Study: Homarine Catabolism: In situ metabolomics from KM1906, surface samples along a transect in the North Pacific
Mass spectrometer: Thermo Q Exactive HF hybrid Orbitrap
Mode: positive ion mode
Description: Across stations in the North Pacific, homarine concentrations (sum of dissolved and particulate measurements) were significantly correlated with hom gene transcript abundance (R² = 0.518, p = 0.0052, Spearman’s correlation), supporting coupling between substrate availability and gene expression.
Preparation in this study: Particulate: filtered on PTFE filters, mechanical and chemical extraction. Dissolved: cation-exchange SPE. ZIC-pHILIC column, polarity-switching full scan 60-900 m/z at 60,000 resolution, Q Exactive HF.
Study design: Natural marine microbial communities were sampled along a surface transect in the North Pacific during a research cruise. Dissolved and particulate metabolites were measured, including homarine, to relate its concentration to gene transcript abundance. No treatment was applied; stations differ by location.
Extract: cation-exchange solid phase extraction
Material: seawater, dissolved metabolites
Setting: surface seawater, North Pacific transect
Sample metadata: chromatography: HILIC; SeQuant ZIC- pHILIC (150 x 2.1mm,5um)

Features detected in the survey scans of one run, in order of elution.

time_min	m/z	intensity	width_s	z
9.12	89.060	1.8e4	89	-
9.12	168.065	1.7e4	14	-
9.13	167.078	3.4e4	10	-
9.13	188.128	2.1e4	47	-
9.13	160.023	2.0e4	32	-
9.13	140.107	1.9e4	82	-
9.13	160.034	1.8e4	7	-
9.13	243.055	1.7e4	37	-
9.13	261.143	1.7e4	68	-
9.13	111.117	1.6e4	11	-
9.13	72.045	1.5e4	8	-
9.15	399.109	2.9e4	33	-
9.15	145.097	2.6e4	26	-
9.15	127.112	1.9e4	22	-
9.15	274.932	1.8e4	13	-
9.15	316.284	1.6e4	9	-
9.16	120.096	2.7e4	13	-
9.16	227.491	2.2e4	21	-
9.16	183.102	2.1e4	57	-
9.16	185.117	1.8e4	6	-
9.16	414.839	1.8e4	8	-
9.16	477.869	1.5e4	8	-
9.18	76.103	5.5e4	17	-
9.18	418.153	2.4e4	13	-
9.18	141.091	2.2e4	117	-
9.18	211.108	1.9e4	11	-
9.18	436.342	1.7e4	4	-
9.18	170.092	1.6e4	12	-
9.18	201.092	1.6e4	7	-
9.20	373.095	4.0e4	10	-
9.20	124.112	2.4e4	22	-
9.20	366.051	2.4e4	15	-
9.20	357.098	2.2e4	11	-
9.20	98.060	2.2e4	129	-
9.20	93.070	1.8e4	9	-
9.20	158.096	1.6e4	7	-
9.21	143.081	8.0e4	23	-
9.21	142.004	2.1e4	23	-
9.21	284.294	1.9e4	44	-
9.21	198.185	1.9e4	16	-
9.21	113.060	1.8e4	22	-
9.21	71.069	1.6e4	23	-
9.23	148.039	2.0e4	26	-
9.23	140.143	1.9e4	62	-
9.23	150.091	1.7e4	14	-
9.23	230.065	1.7e4	11	-
9.24	198.011	4.0e4	23	-
9.24	456.883	2.3e4	33	-
9.24	136.062	2.1e4	22	-
9.24	101.079	1.9e4	53	-
9.24	95.019	1.7e4	32	-
9.26	112.040	7.1e4	18	-
9.26	237.936	6.7e4	16	-
9.26	354.051	6.1e4	43	-
9.26	349.994	5.9e4	24	-
9.26	360.180	2.7e4	50	-
9.26	152.128	2.5e4	94	-
9.26	122.071	2.2e4	70	-
9.26	407.953	2.2e4	25	-
9.26	99.092	1.8e4	13	-
9.26	286.117	1.7e4	23	-
9.26	209.154	1.5e4	18	-
9.26	158.137	1.5e4	9	-
9.27	351.991	4.6e4	22	-
9.27	234.133	2.7e4	29	-
9.27	214.942	2.6e4	17	-
9.27	520.355	2.6e4	24	-
9.27	252.144	2.4e4	60	-
9.27	164.971	2.1e4	40	-
9.27	356.279	1.9e4	17	-
9.27	244.264	1.9e4	18	-
9.27	258.818	1.8e4	18	-
9.27	547.915	1.7e4	6	-
9.29	182.081	2.8e4	13	-
9.29	111.081	2.1e4	167	-
9.31	226.107	3.8e4	42	-
9.31	198.862	3.6e4	22	-
9.31	156.984	3.2e4	22	-
9.31	136.076	1.9e4	55	-
9.31	216.939	1.9e4	19	-
9.31	536.824	1.9e4	24	-
9.31	170.154	1.9e4	48	-
9.32	294.032	4.9e4	26	-
9.32	140.903	4.1e4	22	-
9.32	196.865	3.9e4	21	-
9.32	416.216	1.7e4	12	-
9.32	574.852	1.7e4	9	-
9.32	230.175	1.6e4	9	-
9.34	138.906	6.1e4	22	-
9.34	146.081	3.5e4	19	-
9.34	256.821	3.0e4	22	-
9.34	227.200	2.0e4	42	-
9.34	340.348	1.9e4	27	-
9.34	233.871	1.7e4	16	-
9.34	282.030	1.6e4	17	-
9.35	148.034	4.8e4	61	-
9.35	96.922	4.0e4	24	-
9.35	458.846	2.9e4	29	-
9.35	254.823	2.3e4	20	-
9.35	332.185	1.8e4	39	-
9.35	289.176	1.8e4	54	-
9.35	708.510	1.7e4	11	-
9.35	200.008	1.7e4	14	-
9.35	225.134	1.7e4	9	-
9.35	180.982	1.6e4	15	-
9.35	314.779	1.6e4	12	-
9.35	198.149	1.5e4	8	-
9.37	205.993	2.5e4	21	-
9.37	241.003	1.9e4	25	-
9.39	130.050	7.6e4	18	-
9.39	121.975	3.7e4	20	-
9.39	124.039	2.3e4	27	-
9.39	227.491	1.8e4	5	-
9.39	117.114	1.7e4	19	-
9.40	244.118	5.0e4	66	-
9.40	436.342	1.7e4	13	-
9.40	553.870	1.6e4	9	-
9.40	139.075	1.5e4	12	-
9.42	169.058	3.1e4	18	-
9.42	115.050	2.2e4	34	-
9.42	105.034	2.1e4	166	-
9.42	212.164	1.6e4	7	-
9.43	123.117	2.5e4	21	-
9.43	211.108	1.7e4	15	-
9.45	161.063	4.4e4	23	-
9.45	189.123	2.8e4	14	-
9.45	278.893	2.2e4	30	-
9.45	392.960	1.8e4	19	-
9.45	227.487	1.8e4	5	-
9.46	409.950	2.8e4	24	-
9.46	198.149	2.1e4	21	-
9.46	354.872	2.1e4	9	-
9.46	516.805	1.7e4	27	-
9.48	191.040	2.3e4	17	-
9.48	311.904	2.2e4	27	-
9.48	114.066	1.7e4	16	-
9.49	189.015	3.4e4	17	-
9.49	188.948	2.2e4	39	-
9.49	124.100	1.9e4	7	-
9.49	249.961	1.8e4	12	-
9.51	276.895	4.0e4	33	-
9.51	336.862	2.8e4	24	-
9.51	151.096	1.9e4	25	-
9.51	390.964	1.6e4	14	-
9.53	414.839	3.5e4	18	-
9.53	136.062	1.8e4	9	-
9.54	146.000	3.1e4	16	-
9.54	142.004	1.8e4	31	-
9.56	396.395	2.6e4	243	-
9.56	249.185	1.6e4	29	-
9.56	274.932	1.5e4	13	-
9.57	476.857	2.1e4	9	-
9.59	222.950	1.7e4	18	-
9.59	109.065	1.7e4	57	-
9.59	145.061	1.5e4	12	-
9.61	160.097	2.2e4	43	-
9.61	190.144	1.9e4	15	-
9.61	251.985	1.6e4	80	-
9.61	116.002	1.5e4	9	-
9.62	314.147	2.1e4	37	-
9.62	105.068	1.6e4	64	-
9.62	209.013	1.6e4	12	-
9.64	187.126	2.4e4	41	-
9.64	230.084	1.7e4	46	-
9.64	141.983	1.6e4	34	-
9.65	134.081	6.6e4	18	-
9.65	113.071	2.3e4	57	-
9.65	115.087	1.8e4	24	-
9.68	60.058	5.2e4	155	-
9.68	114.066	1.6e4	5	-
9.68	381.297	1.5e4	5	-
9.70	430.024	2.3e4	68	-
9.70	215.164	2.1e4	57	-
9.70	251.223	1.7e4	10	-
9.70	147.080	1.7e4	11	-
9.71	151.061	2.7e4	18	-
9.71	227.200	2.0e4	5	-
9.71	209.153	1.6e4	10	-
9.73	128.107	2.5e4	31	-
9.73	275.103	1.5e4	10	-
9.74	574.853	2.0e4	44	-
9.74	160.023	1.8e4	23	-
9.74	318.895	1.7e4	10	-
9.74	390.964	1.6e4	12	-
9.76	187.144	3.3e4	23	-
9.76	202.180	1.9e4	49	-
9.76	111.117	1.7e4	32	-
9.78	123.117	2.4e4	8	-
9.78	156.149	2.0e4	9	-
9.78	357.098	1.9e4	21	-
9.78	136.054	1.9e4	8	-
9.78	202.143	1.8e4	8	-
9.78	158.081	1.7e4	40	-
9.78	136.112	1.6e4	6	-
9.79	184.034	3.0e4	14	-
9.79	266.100	2.3e4	93	-
9.79	188.027	2.1e4	73	-
9.79	85.051	1.9e4	14	-
9.79	164.981	1.8e4	75	-
9.79	206.017	1.7e4	8	-
